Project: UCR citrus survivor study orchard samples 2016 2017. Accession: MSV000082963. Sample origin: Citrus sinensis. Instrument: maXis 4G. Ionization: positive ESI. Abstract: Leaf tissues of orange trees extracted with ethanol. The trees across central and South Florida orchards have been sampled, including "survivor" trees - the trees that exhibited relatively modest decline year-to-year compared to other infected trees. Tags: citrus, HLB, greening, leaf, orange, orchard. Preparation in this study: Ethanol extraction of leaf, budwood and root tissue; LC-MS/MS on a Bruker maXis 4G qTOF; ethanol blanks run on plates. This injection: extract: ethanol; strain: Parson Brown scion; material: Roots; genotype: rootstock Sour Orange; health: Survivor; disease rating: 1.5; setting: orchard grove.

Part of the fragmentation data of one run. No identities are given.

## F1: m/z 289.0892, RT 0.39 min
m/z 相対強度
127.0375 4
141.0712 3
147.0043 3
159.0187 3
162.9884 3
185.0417 16
187.0337 3
201.0034 2
202.9600 4
203.0525 37
203.0999 3
209.0530 4
225.0301 3
229.0851 10
230.9062 2
243.9608 2
246.9441 2
251.0161 3
251.0781 2
252.9620 2
262.9573 3
263.0669 6
264.9256 3
264.9505 3
272.9130 6
276.0796 3
282.9274 2
289.0878 100

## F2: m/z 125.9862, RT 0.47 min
m/z 相対強度
81.0327 7
84.9599 100
102.9705 34
104.9611 5

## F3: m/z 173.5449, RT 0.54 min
m/z 相対強度
85.0278 4
98.9763 2
128.0242 3
131.9293 4
132.0255 4
133.9993 3
139.0327 3
140.0234 4
143.0067 4
148.0381 4
150.0157 12
155.0824 4
156.9609 3
157.0392 5
161.0184 4
162.0355 14
171.0404 100
172.0408 13

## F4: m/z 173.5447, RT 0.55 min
m/z 相対強度
84.9569 4
85.0293 4
97.0280 5
98.9731 4
110.0304 4
111.9772 4
115.0046 4
122.0141 6
128.0079 4
128.0237 5
129.8629 4
133.0150 9
134.9922 4
142.9946 5
148.0381 15
149.0029 5
150.0133 15
150.9678 5
152.9904 4
154.9612 3
156.9617 5
156.9813 3
161.0388 6
162.0361 15
163.0358 6
166.1178 6
167.0497 7
171.0427 100

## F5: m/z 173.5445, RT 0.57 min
m/z 相対強度
84.9594 2
85.0261 2
119.0223 3
137.0272 3
138.9632 3
142.9952 5
143.9911 3
148.0377 2
150.0095 8
157.0095 3
161.0086 3
162.0165 2
162.0405 22
163.0403 3
163.9160 3
169.2145 2
170.9940 3
171.0416 100

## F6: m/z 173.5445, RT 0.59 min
m/z 相対強度
85.0274 3
97.0318 2
127.0372 2
128.0218 2
139.0373 2
148.0382 4
150.0068 2
157.0141 2
157.0449 3
161.0147 4
162.0375 17
162.0710 3
170.9876 2
171.0105 2
171.0414 100
172.0424 6

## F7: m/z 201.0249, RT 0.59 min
m/z 相対強度
110.9762 16
113.9622 8
116.0210 12
119.0143 11
132.0249 8
137.9583 8
140.9806 9
146.9650 16
157.0456 23
161.0145 11
162.1990 10
166.9957 8
168.9591 9
171.0410 100
172.0062 8
174.0113 11
176.9789 32
177.0089 15
178.1093 10
178.9806 9
182.0440 16
183.0120 9
183.9843 8
184.9660 18
187.1176 13
192.0333 15
194.9907 15
195.0174 8

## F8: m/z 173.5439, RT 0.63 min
m/z 相対強度
97.0268 2
98.9756 2
116.9838 3
139.0232 3
148.0372 4
150.0126 4
157.0457 2
161.0346 3
162.0373 19
171.0409 100

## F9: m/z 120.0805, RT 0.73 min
m/z 相対強度
78.9851 17
96.9925 8
103.0564 6
120.0786 100

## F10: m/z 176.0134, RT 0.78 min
m/z 相対強度
84.9567 27
97.0104 33
125.0033 42
156.9622 100
158.0011 77
159.0020 49
166.9873 31
170.9591 34

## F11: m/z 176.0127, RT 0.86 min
m/z 相対強度
88.9492 23
106.9918 18
109.0297 35
125.0039 15
148.9763 27
156.9642 46
157.0436 26
157.9629 29
158.0033 59
176.0113 100

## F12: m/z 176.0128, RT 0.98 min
m/z 相対強度
100.9720 97
100.9925 100
115.0412 97
125.0045 100
133.9283 81
152.9519 53
158.9676 75
164.9952 100
176.0127 56

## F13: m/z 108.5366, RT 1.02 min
m/z 相対強度
87.0032 7
89.5048 4
96.0105 9
98.5121 100
98.6703 3
104.0365 11
106.5383 9

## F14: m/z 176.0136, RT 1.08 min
m/z 相対強度
97.0072 40
106.9877 19
116.9753 38
124.9975 58
138.9485 17
150.0061 29
150.9527 12
152.9974 39
156.9641 38
165.0058 30
167.0219 23
170.9601 20
176.0141 100

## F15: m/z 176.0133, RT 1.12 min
m/z 相対強度
84.9580 48
106.9947 24
122.0182 24
124.8473 15
128.9857 16
129.9821 15
132.0314 24
149.0286 22
150.0143 23
150.0430 18
151.9466 21
152.9973 15
156.9604 67
157.9620 20
158.0062 81
158.9658 27
167.0317 44
171.0228 22
176.0126 100

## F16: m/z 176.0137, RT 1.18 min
m/z 相対強度
106.9913 23
115.0735 16
119.0768 20
122.0244 30
128.9968 13
132.0290 27
138.9488 21
147.0403 14
156.9692 21
157.9992 21
158.9334 26
158.9639 15
163.9660 21
166.9835 41
176.0137 100

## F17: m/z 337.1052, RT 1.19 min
m/z 相対強度
83.0502 2
105.0315 2
152.0222 3
170.1236 2
176.0655 2
184.0770 3
203.1785 2
247.3095 3
259.0836 2
269.1505 2
281.8893 2
283.8471 2
294.9212 5
296.9158 2
299.9002 2
305.0887 2
309.0668 2
312.9300 5
313.9301 2
316.8949 2
319.0530 2
321.9120 3
324.0518 2
330.9515 6
332.0166 2
333.8886 2
335.1363 3
337.1028 100

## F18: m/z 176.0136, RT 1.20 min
m/z 相対強度
138.9497 43
152.9530 35
155.0267 69
156.9668 100
159.1009 29
159.9553 59
171.0147 35

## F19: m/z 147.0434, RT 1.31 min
m/z 相対強度
77.0402 6
78.9998 7
91.0536 26
118.0687 9
119.0477 30
123.9662 6
147.0423 100

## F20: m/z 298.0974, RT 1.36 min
m/z 相対強度
97.0249 8
105.0324 47
136.0618 100
137.0686 25
140.1418 8
145.0353 9
161.0610 11
170.0948 7
172.9732 9
201.0508 11
210.0348 11
218.9748 12
229.0869 7
231.0984 19
235.0613 7
246.2280 12
253.0155 13
254.9351 8
266.0670 11
276.9404 8
278.0426 8
283.0930 21
294.8986 7

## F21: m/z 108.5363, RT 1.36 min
m/z 相対強度
77.9988 29
87.0054 100
96.0112 61

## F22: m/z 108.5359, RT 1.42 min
m/z 相対強度
87.0035 13
97.5113 11
98.5121 100
99.0125 11
106.4962 5

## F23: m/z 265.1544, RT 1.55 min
m/z 相対強度
77.0387 12
128.9852 10
145.0320 7
149.0658 31
152.9285 14
163.0377 32
169.0575 10
177.0136 13
177.0539 100
177.1419 14
178.0531 25
193.0029 16
198.9645 12
205.0011 8
205.0509 9
208.9948 9
210.0943 14
210.9576 10
219.0192 11
224.9986 12
235.0582 13
238.0455 8
242.8811 9
245.0693 19
248.1362 12
255.0135 12
256.8683 19
265.1514 67

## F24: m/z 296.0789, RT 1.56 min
m/z 相対強度
105.0356 4
112.9910 10
128.9832 9
140.9852 4
143.0045 4
152.0203 4
163.0404 100
164.0428 8
167.0299 4
173.0177 4
177.0107 4
184.0256 4
200.0322 6
203.0231 10
205.0454 7
206.9875 4
217.0570 4
219.0161 11
227.0361 4
233.0382 4
237.0260 9
244.9915 5
250.9429 5
264.0582 16
273.0632 71
274.0603 8
287.0368 5
291.0367 4

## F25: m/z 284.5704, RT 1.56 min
m/z 相対強度
83.0856 13
105.0327 13
124.9950 15
140.9464 15
147.0021 34
147.0643 20
162.9911 13
163.0385 100
164.0405 27
170.0223 35
177.0042 17
196.0321 13
200.0332 47
201.0008 14
211.0733 13
239.0108 18
242.9952 12
250.9347 14
252.9482 14
253.0755 13
260.9296 16
263.0474 13
264.0620 19
267.0772 18
272.0569 17
273.0622 37
274.0711 16
283.0397 13

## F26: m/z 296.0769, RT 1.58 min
m/z 相対強度
101.0574 13
105.0332 100
106.0259 12
123.0421 11
125.9974 14
148.0465 11
153.0539 13
163.0391 66
170.0168 15
211.0770 13
213.0597 15
219.0148 12
224.8958 13
225.1460 39
237.0287 18
238.0134 11
240.0046 13
240.0224 11
254.9080 10
260.9760 12
264.0507 17
267.0726 15
271.0908 10
273.0615 41
274.0544 19
274.9147 12
279.0480 13
282.0639 38

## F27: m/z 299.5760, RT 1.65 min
m/z 相対強度
83.0515 7
85.0300 14
101.0603 7
133.0307 14
145.0478 15
149.0201 12
164.0511 8
179.0214 13
191.0245 8
193.0497 66
194.0543 12
194.9098 10
218.9942 8
219.0130 9
231.1045 10
253.0050 8
261.9637 7
270.0056 9
270.0631 15
274.9128 9
278.0456 8
279.0642 100
280.9038 8
280.9932 9
287.9489 10
288.0684 23
288.3061 10
290.0130 8

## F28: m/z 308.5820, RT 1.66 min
m/z 相対強度
91.0533 4
105.0316 7
112.9907 3
124.9876 3
129.0527 3
138.0224 2
145.0280 3
171.0310 2
176.0278 3
177.0552 4
189.0098 2
193.0509 17
194.0555 2
202.0179 2
203.0241 2
215.0312 5
219.0157 5
237.0278 5
251.9926 5
267.0058 2
270.0070 5
270.0643 8
271.8701 3
279.0624 100
285.0289 3
288.0696 12
294.9529 3
297.0687 8

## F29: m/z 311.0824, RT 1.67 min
m/z 相対強度
85.0304 5
105.0332 31
105.9778 3
128.9886 3
136.9907 5
143.0194 4
177.0544 5
185.0123 6
193.0489 16
194.0436 5
195.0165 4
206.0388 6
207.0235 3
221.8773 3
229.0843 5
233.9790 4
237.0229 6
250.0228 3
268.0060 3
270.0566 9
271.0798 3
279.0623 100
280.0707 8
281.0577 5
285.0248 5
288.0724 5
297.0664 7
300.0753 6

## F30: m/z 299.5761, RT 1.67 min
m/z 相対強度
125.0589 16
146.9761 8
148.9776 11
150.0691 13
161.0086 14
185.0129 9
193.0480 52
197.0485 19
203.0184 14
212.9254 10
215.9718 12
219.0072 11
226.0256 15
231.0868 17
238.8949 13
250.0789 11
270.0609 16
273.0565 17
275.8918 12
277.9353 10
278.0312 15
279.0187 28
279.0632 100
279.2362 9
280.9062 12
285.0370 20
287.0694 10
288.0598 28

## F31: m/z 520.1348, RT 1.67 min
m/z 相対強度
85.0285 20
145.0267 12
177.0556 10
193.0498 100
194.0541 9
205.0517 9
212.0233 8
215.0315 18
230.0590 9
265.0940 8
283.9698 9
323.0374 11
331.0993 20
341.1535 10
355.0967 23
356.1015 15
358.9735 8
411.0690 11
443.1717 8
452.9225 12
465.9051 8
489.1681 8
489.4930 12
498.4911 14
500.1268 8
506.5492 8
507.5038 8
520.1352 84

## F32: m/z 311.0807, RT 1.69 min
m/z 相対強度
84.9571 11
105.0328 14
113.0548 9
116.9887 12
134.0375 10
140.9953 12
149.0597 11
177.0506 11
192.0433 9
193.0530 10
215.0937 10
218.9806 13
223.0452 10
237.0327 13
247.0655 9
253.0054 9
256.9265 10
257.0592 10
265.0654 17
270.0068 15
279.0628 100
279.9295 9
287.0807 11
288.0663 15
288.9463 9
289.0730 11
294.9086 9
297.0759 12

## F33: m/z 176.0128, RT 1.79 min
m/z 相対強度
78.0435 58
84.9613 42
97.9656 53
117.0690 51
120.9556 47
128.0624 56
133.9240 40
152.9969 40
158.9650 40
159.0072 49
159.9787 100
170.0389 53
170.9481 47

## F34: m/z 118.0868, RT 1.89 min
m/z 相対強度
102.0565 12
118.0859 100

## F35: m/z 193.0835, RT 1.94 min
m/z 相対強度
105.0685 7
135.0443 15
136.9420 7
152.9995 8
170.0385 15
179.0484 9
182.1425 11
183.0791 4
193.0813 100

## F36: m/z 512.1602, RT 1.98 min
m/z 相対強度
121.0645 3
131.0494 3
138.0698 2
159.0445 5
175.0181 4
175.0406 6
187.0387 11
201.0502 3
201.0886 2
225.0130 2
229.0311 3
229.0862 100
230.0900 9
259.0917 3
281.0738 3
359.9434 2
391.1352 23
392.0431 3
421.1224 2
435.8876 3
467.2976 2
491.0603 2
512.1555 5

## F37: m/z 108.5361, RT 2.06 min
m/z 相対強度
81.0347 17
86.0064 17
87.0054 100
87.0811 17
96.0098 78
98.0148 17
103.0246 22
105.0145 20

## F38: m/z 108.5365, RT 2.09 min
m/z 相対強度
78.9842 28
87.0044 100
96.0085 45
99.0115 24
103.9974 35

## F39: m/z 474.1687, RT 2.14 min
m/z 相対強度
126.0206 10
127.0315 21
128.0364 9
160.9989 7
171.0182 7
175.0408 9
179.0143 7
185.0994 74
186.1019 22
187.0378 6
187.1033 8
203.0686 47
224.0669 6
241.1544 6
245.0861 10
307.1395 6
310.9151 6
339.1120 6
358.8478 7
372.9452 6
379.1369 7
390.8513 6
402.8633 8
430.1801 57
431.1853 15
432.1617 16
472.1487 13
474.1699 100

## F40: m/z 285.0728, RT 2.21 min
m/z 相対強度
83.0862 13
153.0072 15
160.0738 11
167.1244 13
182.0553 13
187.0045 10
187.0284 10
189.0396 10
203.9060 14
204.0531 21
221.1415 11
227.0830 11
229.0742 12
234.9563 10
236.9533 10
242.0516 10
244.9346 14
246.9522 15
248.8704 10
257.9651 8
261.0018 17
261.9320 10
262.0839 12
262.9446 8
263.0461 12
274.0976 10
280.9587 36
285.0705 100

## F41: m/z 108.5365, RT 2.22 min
m/z 相対強度
77.9979 29
87.0037 65
96.0092 100

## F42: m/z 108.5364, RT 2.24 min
m/z 相対強度
87.0056 100
88.0046 23
95.0316 27
96.0114 75
98.8782 31
100.0271 26

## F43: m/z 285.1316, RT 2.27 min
m/z 相対強度
131.0470 6
137.1295 8
147.0320 6
159.0666 4
170.0602 7
172.0628 6
178.0439 5
191.0236 4
203.0502 5
207.0625 6
229.0466 6
234.9475 6
243.0839 4
243.1069 5
244.9362 5
245.0700 5
245.9397 8
253.0663 6
253.9769 6
261.9633 7
263.0735 3
263.9090 4
264.0600 8
264.9120 4
267.9528 9
273.0798 6
278.9586 3
285.1306 100

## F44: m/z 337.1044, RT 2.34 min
m/z 相対強度
140.9732 2
142.0501 2
155.0832 3
167.0443 3
207.0695 3
209.0227 2
236.0255 3
238.0569 3
241.1276 2
241.9078 4
245.0335 4
247.1314 2
260.0657 3
262.9444 2
276.9070 4
291.0776 3
294.9178 10
295.0529 4
303.1239 4
305.3578 2
312.9267 3
314.9313 5
316.0996 3
318.0510 3
321.1344 2
329.8828 2
330.9420 3
337.1053 100

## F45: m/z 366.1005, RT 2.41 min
m/z 相対強度
99.0126 4
117.0301 4
131.0522 5
147.0438 8
149.9651 5
161.0220 4
175.0398 16
176.0140 4
177.0509 5
187.0412 9
203.0702 100
204.0706 13
217.0271 4
224.9248 4
238.0611 5
245.0846 20
246.0739 5
267.0316 7
276.9959 4
281.8540 6
287.9737 4
303.0856 4
306.9828 5
310.9304 4
315.1584 6
320.1054 9
337.2437 7
366.1040 70

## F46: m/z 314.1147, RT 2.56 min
m/z 相対強度
95.0459 19
115.9980 17
133.1007 14
147.0418 15
149.0594 100
153.9802 24
156.0334 15
168.0922 16
186.0615 14
190.0050 15
192.0815 14
201.0822 14
206.0791 36
212.0804 16
216.0983 18
218.0139 14
226.9904 20
260.1187 15
261.0903 17
269.1040 15
273.0798 19
274.0891 18
282.0951 43
294.0667 26
294.2053 17
296.0743 16
296.8187 14
303.1087 31

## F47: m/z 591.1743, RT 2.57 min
m/z 相対強度
177.0518 14
197.0485 9
205.0023 8
207.0654 14
219.2692 8
235.0625 9
237.1352 9
250.0968 8
271.0727 9
329.1033 7
337.0984 16
345.2387 8
352.1027 7
377.1097 8
405.1079 9
471.1267 8
483.1809 10
485.1421 7
515.1744 7
517.6994 8
529.1780 13
545.1680 15
571.1205 9
571.2061 7
572.2208 11
573.1530 11
573.6528 8
591.1728 100

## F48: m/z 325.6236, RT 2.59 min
m/z 相対強度
95.0476 19
97.0276 25
97.9897 22
116.0021 27
131.0841 17
167.0831 18
171.9921 32
190.0008 33
193.0828 20
201.0869 27
214.0965 17
215.0889 23
221.0773 20
225.0699 24
229.0778 17
234.0828 19
236.0892 39
251.1023 18
255.0868 17
264.0814 28
268.1010 24
273.0871 100
282.0945 91
285.1028 19
294.1035 30
305.1083 20
309.1827 17
314.1151 27

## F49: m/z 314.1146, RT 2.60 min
m/z 相対強度
112.9932 9
119.0841 10
138.9672 13
149.0595 100
153.9402 9
166.9856 15
167.0775 13
169.9135 9
172.0484 12
172.9975 8
175.0369 15
185.0394 16
186.0862 13
194.0837 13
203.1086 9
206.0767 9
213.0760 9
214.0901 11
215.0908 12
219.1741 12
223.0808 15
233.1162 10
234.9226 10
257.0804 16
259.0833 19
270.0119 9
284.0940 9
312.1039 12

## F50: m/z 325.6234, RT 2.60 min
m/z 相対強度
84.9607 19
95.0501 25
97.9926 28
115.0441 17
155.0596 18
157.0893 18
180.0826 20
182.0834 22
183.0723 23
190.0036 33
199.1096 20
217.0824 26
218.0706 21
219.0364 23
221.0851 20
225.0781 34
227.1134 21
228.0865 28
252.9129 21
259.0831 20
260.0973 31
261.0895 41
267.1760 28
273.0863 22
282.0951 100
285.1100 29
294.1082 27
295.0841 18

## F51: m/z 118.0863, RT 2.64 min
m/z 相対強度
76.9309 8
90.9500 7
99.0580 7
102.0161 10
103.9996 13
118.0876 100
